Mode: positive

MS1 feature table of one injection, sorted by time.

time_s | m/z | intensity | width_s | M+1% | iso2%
961 | 548.522 | 3.8e1 | 11 | - | -
961 | 563.534 | 3.2e1 | 5 | - | -
961 | 670.625 | 2.8e1 | 11 | - | -
961 | 617.452 | 1.7e1 | 3 | - | -
961 | 493.462 | 1.0e1 | 3 | - | -
962 | 413.274 | 2.4e1 | 7 | - | -
962 | 313.242 | 1.8e1 | 4 | - | -
962 | 666.675 | 3.4e1 | 6 | - | -
962 | 567.556 | 3.3e1 | 6 | - | -
963 | 638.640 | 5.2e1 | 4 | - | -
963 | 615.563 | 3.5e1 | 3 | - | -
963 | 698.644 | 2.1e1 | 6 | - | -
963 | 518.470 | 2.0e1 | 6 | - | -
963 | 250.185 | 1.8e1 | 7 | - | -
963 | 715.209 | 1.7e1 | 3 | - | -
963 | 554.452 | 1.3e1 | 4 | - | -
963 | 571.596 | 1.2e1 | 6 | - | -
963 | 861.474 | 1.1e1 | 6 | - | -
964 | 532.493 | 3.1e1 | 5 | - | -
964 | 556.582 | 3.0e1 | 11 | - | -
964 | 657.604 | 2.9e1 | 3 | - | -
964 | 665.658 | 2.5e1 | 6 | - | -
964 | 677.675 | 2.4e1 | 5 | - | -
964 | 528.548 | 2.0e1 | 5 | - | -
964 | 713.668 | 1.6e1 | 3 | - | -
964 | 610.627 | 4.0e1 | 4 | - | -
964 | 656.604 | 3.8e1 | 10 | - | -
964 | 628.588 | 3.7e1 | 5 | - | -
964 | 652.655 | 3.7e1 | 5 | - | -
964 | 546.503 | 3.3e1 | 13 | - | -
964 | 589.553 | 2.8e1 | 9 | - | -
964 | 661.637 | 2.8e1 | 6 | - | -
964 | 710.694 | 1.9e1 | 5 | - | -
964 | 142.997 | 1.6e1 | 4 | - | -
964 | 746.545 | 1.5e1 | 4 | - | -
964 | 748.559 | 1.1e1 | 3 | - | -
964 | 261.139 | 9.5e0 | 3 | - | -
965 | 649.643 | 3.7e1 | 8 | - | -
965 | 597.611 | 3.0e1 | 9 | - | -
965 | 115.967 | 1.5e1 | 15 | - | -
965 | 686.647 | 3.7e1 | 8 | - | -
965 | 659.618 | 2.8e1 | 4 | - | -
965 | 385.292 | 2.8e1 | 8 | - | -
965 | 693.688 | 2.4e1 | 4 | - | -
965 | 512.422 | 1.6e1 | 5 | - | -
965 | 561.386 | 1.0e1 | 5 | - | -
966 | 607.595 | 4.5e1 | 15 | - | -
966 | 658.617 | 4.0e1 | 6 | - | -
966 | 614.568 | 3.7e1 | 4 | - | -
966 | 619.602 | 3.6e1 | 11 | - | -
966 | 637.647 | 3.3e1 | 9 | - | -
966 | 357.263 | 2.8e1 | 8 | - | -
966 | 145.960 | 2.8e1 | 8 | - | -
966 | 679.691 | 2.6e1 | 5 | - | -
966 | 482.467 | 2.5e1 | 4 | - | -
966 | 694.731 | 2.0e1 | 7 | - | -
966 | 528.556 | 1.9e1 | 3 | - | -
966 | 669.607 | 1.8e1 | 4 | - | -
966 | 611.529 | 1.5e1 | 4 | - | -
966 | 778.751 | 1.4e1 | 4 | - | -
966 | 751.692 | 1.2e1 | 3 | - | -
966 | 624.645 | 4.8e1 | 14 | - | -
966 | 621.618 | 3.9e1 | 12 | - | -
966 | 639.654 | 2.7e1 | 4 | - | -
966 | 585.506 | 2.1e1 | 6 | - | -
966 | 529.451 | 1.6e1 | 4 | - | -
966 | 513.535 | 1.4e1 | 5 | - | -
967 | 610.637 | 5.1e1 | 5 | - | -
967 | 588.547 | 4.5e1 | 22 | - | -
967 | 635.623 | 4.1e1 | 20 | - | -
967 | 510.507 | 3.5e1 | 7 | - | -
967 | 445.321 | 2.2e1 | 7 | - | -
967 | 547.515 | 2.2e1 | 4 | - | -
967 | 703.680 | 2.2e1 | 4 | - | -
967 | 494.476 | 2.1e1 | 7 | - | -
967 | 928.250 | 1.5e1 | 5 | - | -
967 | 165.997 | 1.2e1 | 6 | - | -
967 | 676.670 | 4.4e1 | 18 | - | -
967 | 675.653 | 3.1e1 | 10 | - | -
967 | 714.670 | 2.7e1 | 6 | - | -
967 | 704.705 | 2.7e1 | 7 | - | -
967 | 726.706 | 1.7e1 | 3 | - | -
967 | 729.697 | 1.7e1 | 5 | - | -
967 | 517.437 | 1.4e1 | 3 | - | -
968 | 524.526 | 4.1e1 | 5 | - | -
968 | 560.520 | 3.8e1 | 36 | - | -
968 | 102.130 | 1.7e1 | 15 | - | -
968 | 927.233 | 1.6e1 | 8 | - | -
968 | 459.325 | 1.5e1 | 3 | - | -
968 | 630.599 | 4.6e1 | 17 | - | -
968 | 553.549 | 3.9e1 | 20 | - | -
968 | 690.685 | 3.4e1 | 4 | - | -
968 | 871.573 | 3.1e1 | 7 | - | -
968 | 670.630 | 3.0e1 | 7 | - | -
968 | 698.654 | 2.5e1 | 4 | - | -
968 | 399.319 | 2.2e1 | 7 | - | -
968 | 657.610 | 2.0e1 | 6 | - | -
968 | 758.762 | 1.5e1 | 4 | - | -
968 | 507.475 | 1.3e1 | 4 | - | -
969 | 605.583 | 4.4e1 | 20 | - | -
969 | 583.601 | 3.2e1 | 6 | - | -
969 | 549.522 | 2.9e1 | 12 | - | -
969 | 537.515 | 2.7e1 | 4 | - | -
969 | 523.496 | 2.5e1 | 11 | - | -
969 | 655.587 | 2.3e1 | 4 | - | -
969 | 715.199 | 2.0e1 | 7 | - | -
969 | 521.482 | 1.7e1 | 4 | - | -
969 | 519.464 | 1.7e1 | 4 | - | -
969 | 477.407 | 1.5e1 | 4 | - | -
969 | 424.376 | 1.4e1 | 5 | - | -
969 | 664.662 | 5.3e1 | 11 | - | -
969 | 184.991 | 4.7e1 | 16 | - | -
969 | 567.567 | 4.1e1 | 13 | - | -
969 | 637.631 | 3.4e1 | 5 | - | -
969 | 563.529 | 2.7e1 | 5 | - | -
969 | 561.509 | 2.1e1 | 4 | - | -
969 | 112.090 | 2.1e1 | 20 | - | -
969 | 545.473 | 1.6e1 | 4 | - | -
969 | 101.509 | 1.0e1 | 7 | - | -
970 | 554.564 | 5.0e1 | 7 | 51 | -
970 | 633.611 | 4.0e1 | 17 | - | -
970 | 581.586 | 4.0e1 | 11 | - | -
970 | 243.887 | 3.2e1 | 6 | - | -
970 | 512.517 | 2.8e1 | 3 | - | -
970 | 558.505 | 2.6e1 | 6 | - | -
970 | 795.590 | 2.0e1 | 5 | - | -
970 | 273.174 | 1.3e1 | 4 | - | -
970 | 142.996 | 1.2e1 | 4 | - | -
970 | 542.447 | 1.1e1 | 4 | - | -
970 | 690.670 | 3.6e1 | 11 | - | -
970 | 546.493 | 2.9e1 | 5 | - | -
970 | 310.310 | 2.5e1 | 5 | - | -
970 | 667.584 | 2.1e1 | 5 | - | -
970 | 751.513 | 1.5e1 | 4 | - | -
970 | 514.542 | 1.5e1 | 5 | - | -
970 | 752.526 | 1.4e1 | 2 | - | -
970 | 149.028 | 1.3e1 | 8 | - | -
971 | 649.626 | 3.8e1 | 6 | - | -
971 | 141.985 | 2.7e1 | 5 | - | -
971 | 734.745 | 1.8e1 | 3 | - | -
971 | 245.887 | 1.5e1 | 7 | - | -
971 | 715.658 | 1.5e1 | 4 | - | -
971 | 861.493 | 1.2e1 | 6 | - | -
971 | 410.358 | 9.4e0 | 3 | - | -
971 | 596.615 | 5.2e1 | 6 | - | -
971 | 574.536 | 4.5e1 | 25 | - | -
971 | 413.277 | 3.0e1 | 4 | - | -
971 | 508.487 | 2.6e1 | 5 | - | -
971 | 709.651 | 2.1e1 | 6 | - | -
971 | 533.495 | 1.8e1 | 4 | - | -
972 | 662.662 | 5.0e1 | 7 | - | -
972 | 524.523 | 4.7e1 | 3 | - | -
972 | 623.622 | 4.3e1 | 5 | - | -
972 | 526.537 | 2.8e1 | 3 | - | -
972 | 629.573 | 2.4e1 | 3 | - | -
972 | 527.524 | 2.2e1 | 6 | - | -
972 | 581.581 | 4.2e1 | 6 | - | -
972 | 656.612 | 3.6e1 | 10 | - | -
972 | 603.559 | 3.5e1 | 10 | - | -
972 | 182.195 | 3.1e1 | 30 | - | -
972 | 683.613 | 2.5e1 | 5 | - | -
972 | 528.549 | 1.8e1 | 7 | - | -
972 | 738.691 | 1.7e1 | 5 | - | -
972 | 484.488 | 1.7e1 | 4 | - | -
972 | 872.570 | 1.1e1 | 5 | - | -
973 | 671.620 | 2.6e1 | 12 | - | -
973 | 112.518 | 1.4e1 | 6 | - | -
973 | 146.984 | 4.4e1 | 18 | - | -
973 | 577.544 | 4.2e1 | 8 | - | -
973 | 584.615 | 2.2e1 | 6 | - | -
973 | 625.654 | 2.0e1 | 9 | - | -
973 | 547.511 | 1.9e1 | 4 | - | -
973 | 284.922 | 1.3e1 | 3 | - | -
974 | 609.613 | 4.4e1 | 31 | - | -
974 | 644.611 | 4.0e1 | 13 | - | -
974 | 617.574 | 3.8e1 | 9 | - | -
974 | 645.602 | 3.5e1 | 10 | - | -
974 | 587.525 | 3.3e1 | 9 | - | -
974 | 659.627 | 3.2e1 | 8 | - | -
974 | 520.489 | 3.0e1 | 9 | - | -
974 | 698.637 | 3.0e1 | 7 | - | -
974 | 643.585 | 2.6e1 | 4 | - | -
974 | 559.506 | 2.4e1 | 3 | - | -
974 | 571.482 | 2.2e1 | 4 | - | -
974 | 407.338 | 1.9e1 | 8 | - | -
974 | 186.984 | 1.9e1 | 8 | - | -
974 | 715.201 | 1.8e1 | 5 | - | -
974 | 545.468 | 1.8e1 | 5 | - | -
974 | 528.430 | 1.7e1 | 4 | - | -
974 | 567.426 | 1.5e1 | 3 | - | -
974 | 610.625 | 5.1e1 | 8 | - | -
974 | 602.558 | 4.3e1 | 6 | - | -
974 | 614.553 | 4.2e1 | 3 | - | -
974 | 642.599 | 3.6e1 | 4 | - | -
974 | 628.590 | 3.3e1 | 5 | - | -
974 | 688.678 | 3.0e1 | 5 | - | -
974 | 313.243 | 2.9e1 | 5 | - | -
974 | 702.691 | 2.9e1 | 11 | - | -
974 | 145.959 | 2.0e1 | 3 | - | -
974 | 113.016 | 1.5e1 | 12 | - | -
